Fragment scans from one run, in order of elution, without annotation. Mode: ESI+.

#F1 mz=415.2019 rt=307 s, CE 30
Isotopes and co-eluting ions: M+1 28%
415.202:100 371.135:1 300.081:1 217.858:1 90.920:1

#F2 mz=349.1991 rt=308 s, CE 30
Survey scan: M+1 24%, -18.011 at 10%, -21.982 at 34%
349.198:100 229.995:37 301.994:36 95.106:32 112.141:30 155.851:30 182.893:29 225.043:28

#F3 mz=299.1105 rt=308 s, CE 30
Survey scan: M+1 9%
299.111:100 108.616:48 72.239:46 92.690:46 183.504:41 56.073:40 81.282:38

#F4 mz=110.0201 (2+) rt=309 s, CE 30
87.004:100 98.512:62 89.507:56 110.020:52 77.999:45 113.964:28 99.512:19 88.004:15 131.974:14 154.990:8 87.506:5 99.014:5 90.507:4 90.008:4

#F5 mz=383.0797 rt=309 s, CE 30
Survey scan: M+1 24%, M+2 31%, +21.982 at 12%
383.080:100 367.046:7 368.055:5

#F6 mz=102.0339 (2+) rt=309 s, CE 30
79.018:100 70.013:47 90.526:38 59.060:27 56.965:23 88.023:21 81.521:15 67.510:11 102.034:11 58.505:5 99.532:5 60.045:5 61.008:4 79.520:4

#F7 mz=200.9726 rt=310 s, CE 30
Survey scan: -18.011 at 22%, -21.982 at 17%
154.042:100 114.971:89 52.026:44

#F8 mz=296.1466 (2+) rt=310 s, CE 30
256.005:100 95.086:60 330.039:57 71.086:53 312.032:51 240.101:37 104.107:33 81.070:32 250.773:31 93.384:28 109.102:25 155.568:25

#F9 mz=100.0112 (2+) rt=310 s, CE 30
59.060:100 60.045:8

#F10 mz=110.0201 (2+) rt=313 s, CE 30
87.004:100 98.512:65 89.507:60 110.020:56 77.999:46 113.964:28 99.512:21 88.004:20 131.974:14 154.990:9 87.505:6 99.013:6 90.507:5 88.503:5 90.008:4

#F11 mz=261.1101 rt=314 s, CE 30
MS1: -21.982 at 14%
149.948:100 94.016:99

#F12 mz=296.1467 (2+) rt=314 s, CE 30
256.002:100 71.086:69 312.030:64 330.042:60 95.085:45 85.101:39 81.070:34 104.107:31 342.082:25 411.911:25 240.101:24 193.336:24 252.956:24 110.438:23 87.909:21 237.995:21 329.177:20 133.574:20 84.675:19 68.655:19 165.813:18

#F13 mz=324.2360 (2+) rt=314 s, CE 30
135.081:100 133.065:27 279.179:26 202.108:12 81.070:11 123.117:10 151.076:10 102.091:7 70.007:6 222.340:6 92.757:6

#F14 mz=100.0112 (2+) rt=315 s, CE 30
59.060:100 60.045:10 55.054:5 83.086:4

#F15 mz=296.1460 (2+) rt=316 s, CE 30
256.004:100 330.041:78 312.029:60 71.086:51 95.086:39 85.102:29 109.101:25 104.107:24 469.979:22 468.186:22 266.627:21 107.647:18

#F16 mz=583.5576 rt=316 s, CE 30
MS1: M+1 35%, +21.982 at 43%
296.276:100 295.279:12 297.278:12 270.280:8 114.072:6 71.086:5

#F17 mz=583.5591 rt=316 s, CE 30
296.276:100 297.279:13 295.280:12 270.280:12 114.072:8 71.086:7

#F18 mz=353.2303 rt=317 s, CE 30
353.231:100 150.078:31 103.075:18 183.132:11 296.963:10

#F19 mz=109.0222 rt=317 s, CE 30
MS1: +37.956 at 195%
87.004:100 77.999:41 42.034:22 86.006:10 96.009:5

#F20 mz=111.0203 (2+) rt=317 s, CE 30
88.503:100 87.004:90 100.011:58 88.004:53 99.512:51 98.512:43 77.999:41 89.507:36 79.498:32 91.006:30 113.964:26 111.020:23 100.510:15 89.002:13 97.010:12 90.507:12 131.974:10 87.506:7 115.964:7 116.962:6 78.999:6 99.013:5

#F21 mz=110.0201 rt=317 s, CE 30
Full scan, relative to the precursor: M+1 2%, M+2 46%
87.004:100 77.999:46 42.034:26 110.020:23 88.004:22 97.010:5 86.006:4

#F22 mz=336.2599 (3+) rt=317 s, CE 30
202.107:100 340.321:68 283.264:51 123.117:51 312.253:49 302.199:37 145.050:28 312.715:27 312.758:22 140.143:19 908.400:19 846.772:17 107.049:17 674.232:15 108.277:15

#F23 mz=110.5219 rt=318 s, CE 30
87.004:100 77.999:46 88.004:36 42.034:31 100.011:26 91.006:11 97.010:8 78.999:4 99.013:4

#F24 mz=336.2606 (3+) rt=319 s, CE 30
202.107:100 340.321:78 123.117:66 283.263:51 143.095:42 312.254:36 302.198:25 312.756:24 245.150:18 341.326:16 184.134:14 583.475:13 284.188:12 994.143:12 106.391:11 948.216:11 164.613:10 109.677:10 159.163:10

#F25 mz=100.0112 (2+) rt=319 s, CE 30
59.060:100 60.044:10 83.086:7 83.013:4

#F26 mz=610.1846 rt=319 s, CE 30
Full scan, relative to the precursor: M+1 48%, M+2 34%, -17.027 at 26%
355.070:100 285.011:71 73.047:60 299.063:44 239.096:39 149.046:31 221.086:30 356.072:24 418.996:18 114.074:15 344.976:14 91.058:13 167.055:11 281.049:10 574.349:10 196.242:9

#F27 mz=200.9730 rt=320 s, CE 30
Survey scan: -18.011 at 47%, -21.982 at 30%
57.070:100 154.042:98 102.091:51

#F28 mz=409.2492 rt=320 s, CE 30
409.250:100 164.204:8 340.175:8 360.777:7 339.163:7 65.887:6 286.775:6 230.247:5 102.927:5 80.115:5

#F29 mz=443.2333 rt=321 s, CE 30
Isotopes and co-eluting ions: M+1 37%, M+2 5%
443.233:100 443.392:1

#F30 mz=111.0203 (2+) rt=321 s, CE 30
88.503:100 87.004:78 100.011:60 88.004:54 99.512:53 98.512:37 77.999:36 91.006:33 89.507:33 79.498:32 111.020:26 113.964:21 89.002:14 97.010:14 100.510:13 90.507:13 131.974:10 116.962:8 115.964:6 87.505:6 99.013:5 78.999:5

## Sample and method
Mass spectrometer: Thermo Orbitrap Exploris 120
Material: sterilized milk culture
Treatment: thermophilic isolate inoculated, 55 C for 48 hours
Strain: isolate CR2
Group: thermophile
Method: positive ion mode
This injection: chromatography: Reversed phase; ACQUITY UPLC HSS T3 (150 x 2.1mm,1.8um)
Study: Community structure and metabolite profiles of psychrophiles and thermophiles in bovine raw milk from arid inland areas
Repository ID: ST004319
